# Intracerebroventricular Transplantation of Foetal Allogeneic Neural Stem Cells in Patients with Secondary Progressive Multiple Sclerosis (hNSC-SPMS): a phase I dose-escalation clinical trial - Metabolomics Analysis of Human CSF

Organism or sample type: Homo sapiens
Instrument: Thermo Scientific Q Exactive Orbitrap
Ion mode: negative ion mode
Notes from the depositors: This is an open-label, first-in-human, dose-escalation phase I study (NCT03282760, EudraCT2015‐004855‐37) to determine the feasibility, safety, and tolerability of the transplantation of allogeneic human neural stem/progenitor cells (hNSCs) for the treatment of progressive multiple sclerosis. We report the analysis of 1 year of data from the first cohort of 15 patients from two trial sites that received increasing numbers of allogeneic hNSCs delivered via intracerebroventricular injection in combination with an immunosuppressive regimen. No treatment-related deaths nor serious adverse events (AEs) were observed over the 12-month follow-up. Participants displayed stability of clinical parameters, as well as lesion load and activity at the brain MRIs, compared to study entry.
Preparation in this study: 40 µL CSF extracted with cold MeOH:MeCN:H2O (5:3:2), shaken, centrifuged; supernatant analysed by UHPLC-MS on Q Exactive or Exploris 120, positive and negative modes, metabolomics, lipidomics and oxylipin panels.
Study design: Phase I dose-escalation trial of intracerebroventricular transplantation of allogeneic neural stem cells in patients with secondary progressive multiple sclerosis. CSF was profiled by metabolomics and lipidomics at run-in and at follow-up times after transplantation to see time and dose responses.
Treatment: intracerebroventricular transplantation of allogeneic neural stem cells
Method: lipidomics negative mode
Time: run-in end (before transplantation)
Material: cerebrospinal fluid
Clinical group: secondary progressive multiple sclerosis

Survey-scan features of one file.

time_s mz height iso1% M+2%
121 223.108 1.9e4 - -
121 281.151 1.8e4 - -
121 195.014 1.8e4 - -
121 306.182 1.7e4 - -
121 229.144 1.7e4 - -
121 466.111 1.7e4 - -
121 137.071 7.9e4 - -
121 283.995 3.4e4 - -
121 473.109 3.3e4 - -
121 173.117 2.5e4 - -
121 157.791 1.6e4 - -
121 214.189 1.6e4 - -
121 266.962 1.5e4 - -
121 178.504 1.4e4 - -
121 367.213 5.2e4 - -
121 219.114 3.1e4 - -
121 302.023 2.7e4 - -
121 152.082 1.9e4 - -
121 552.962 1.9e4 - -
121 417.322 1.6e4 - -
122 317.080 3.4e4 - -
122 235.145 1.9e4 - -
122 172.993 2.1e4 - -
122 132.056 1.4e4 - -
123 253.156 2.2e4 - -
123 216.124 2.1e4 - -
123 525.041 1.6e4 - -
123 180.077 1.4e4 - -
123 291.200 6.2e4 - -
123 257.240 2.2e4 - -
123 235.120 1.5e4 - -
123 241.119 1.9e4 - -
123 211.134 1.9e4 - -
123 417.286 1.3e4 - -
124 301.144 1.8e4 - -
124 199.108 1.3e4 - -
124 185.081 1.3e4 - -
124 242.061 1.2e4 - -
124 126.055 1.1e4 - -
124 329.073 2.6e4 - -
124 217.109 1.8e4 - -
124 300.263 1.6e4 - -
124 451.024 1.5e4 - -
124 197.118 1.4e4 - -
124 701.332 1.4e4 - -
124 263.152 1.2e4 - -
124 292.203 1.0e4 - -
125 267.135 1.8e4 - -
125 519.296 1.7e4 - -
125 223.082 1.4e4 - -
125 247.170 2.0e4 - -
125 315.022 2.0e4 - -
125 524.135 1.5e4 - -
125 159.102 1.2e4 - -
126 421.227 8.7e4 - -
126 284.170 1.8e4 - -
126 203.093 1.2e4 - -
126 232.109 1.5e4 - -
126 198.124 1.5e4 - -
126 156.102 1.2e4 - -
126 329.022 1.2e4 - -
126 129.055 1.2e4 - -
126 133.040 1.1e4 - -
126 554.347 4.2e4 - -
126 251.140 1.4e4 - -
126 596.122 1.4e4 - -
126 297.583 1.1e4 - -
126 674.099 1.1e4 - -
127 259.119 3.8e4 - -
127 200.173 2.4e4 - -
127 158.938 1.5e4 - -
127 182.093 1.5e4 - -
127 240.871 1.2e4 - -
127 222.977 1.8e4 - -
127 473.283 1.6e4 - -
127 375.181 1.4e4 - -
128 164.071 2.4e4 - -
128 167.090 1.9e4 - -
128 180.077 1.2e4 - -
128 327.094 2.5e4 - -
128 573.091 2.0e4 - -
128 526.253 1.7e4 - -
128 189.113 1.3e4 - -
129 241.156 1.9e4 - -
129 478.253 1.7e4 - -
129 327.192 1.5e4 - -
129 126.904 1.4e4 - -
129 257.176 1.1e4 - -
129 293.180 5.6e4 28 -
129 600.110 2.1e4 - -
129 298.247 2.0e4 - -
129 503.031 1.8e4 - -
129 243.953 1.7e4 - -
129 156.980 1.7e4 - -
129 179.071 1.1e4 - -
129 270.154 1.1e4 - -
129 530.050 2.3e4 - -
129 580.362 2.1e4 - -
129 264.136 1.3e4 - -
129 274.156 1.2e4 - -
129 169.086 1.1e4 - -
129 159.055 9.4e3 - -
130 417.286 1.7e4 - -
130 195.077 1.2e4 - -
130 146.071 1.1e4 - -
130 662.057 6.6e4 39 39
130 603.057 2.0e4 - -
130 388.098 1.4e4 - -
130 308.162 1.2e4 - -
131 331.053 7.5e4 - -
131 635.037 5.6e4 56 60
131 439.069 5.0e4 - -
131 407.086 3.3e4 - -
131 441.066 3.2e4 - -
131 224.129 2.5e4 - -
131 434.321 2.0e4 - -
131 327.233 1.8e4 - -
131 198.077 1.3e4 - -
131 229.109 1.3e4 - -
131 140.071 9.0e4 - -
131 168.102 4.0e4 - -
131 391.020 3.4e4 - -
131 266.151 2.1e4 - -
132 132.044 2.1e4 - -
133 213.186 1.2e5 - -
133 222.937 1.1e5 - -
133 269.151 1.1e5 - -
133 321.063 6.6e4 - -
133 226.144 4.8e4 - -
133 305.216 4.1e4 - -
133 395.069 4.0e4 - -
133 198.113 3.7e4 - -
133 192.981 3.6e4 - -
133 367.285 3.5e4 - -
133 220.109 3.3e4 - -
133 183.077 1.9e4 - -
133 132.976 1.4e4 - -
133 221.049 9.6e4 - -
133 335.574 8.7e4 - -
133 223.381 8.6e4 - -
133 149.198 7.9e4 - -
133 463.096 7.9e4 - -
133 387.061 7.9e4 - -
133 389.877 7.3e4 - -
133 223.676 7.3e4 - -
133 222.932 6.4e4 - -
133 284.975 6.3e4 - -
133 377.039 6.1e4 - -
133 224.671 5.9e4 - -
133 501.069 5.8e4 - -
133 261.042 5.3e4 - -
133 464.097 4.6e4 - -
133 507.048 4.6e4 - -
133 434.013 4.6e4 - -
133 302.985 4.4e4 - -
133 239.164 3.9e4 - -
133 500.073 3.3e4 - -
133 189.102 3.2e4 - -
133 435.009 2.9e4 - -
133 142.086 1.7e4 - -
134 433.030 8.1e4 - -
134 317.072 7.2e4 - -
134 213.149 6.5e4 - -
134 242.221 5.3e4 - -
134 188.082 3.9e4 - -
134 360.972 3.6e4 - -
134 527.020 2.9e4 - -
134 455.071 2.8e4 - -
134 232.924 2.7e4 - -
134 230.140 9.3e4 - -
134 595.101 7.6e4 50 -
134 152.071 3.3e4 - -
134 347.012 3.0e4 - -
134 126.904 2.7e4 - -
135 297.244 9.7e4 - -
135 186.113 3.8e4 - -
135 452.041 3.5e4 - -
135 472.066 3.3e4 - -
135 299.259 7.4e4 - -
135 501.087 2.3e4 - -
135 313.658 2.2e4 - -
136 490.999 4.0e4 - -
136 221.154 3.9e4 - -
136 131.060 1.7e4 - -
136 179.906 1.6e4 - -
136 374.100 3.6e4 - -
136 746.140 3.0e4 - -
136 218.006 2.7e4 - -
137 170.118 8.2e4 - -
137 157.097 8.0e4 - -
137 391.020 7.6e4 - -
137 279.233 6.7e4 - -
137 182.082 4.7e4 - -
137 221.129 3.9e4 - -
137 211.145 3.6e4 - -
137 172.097 3.5e4 - -
137 255.196 3.2e4 - -
137 239.140 2.7e4 - -
137 147.055 2.4e4 - -
137 205.109 2.4e4 - -
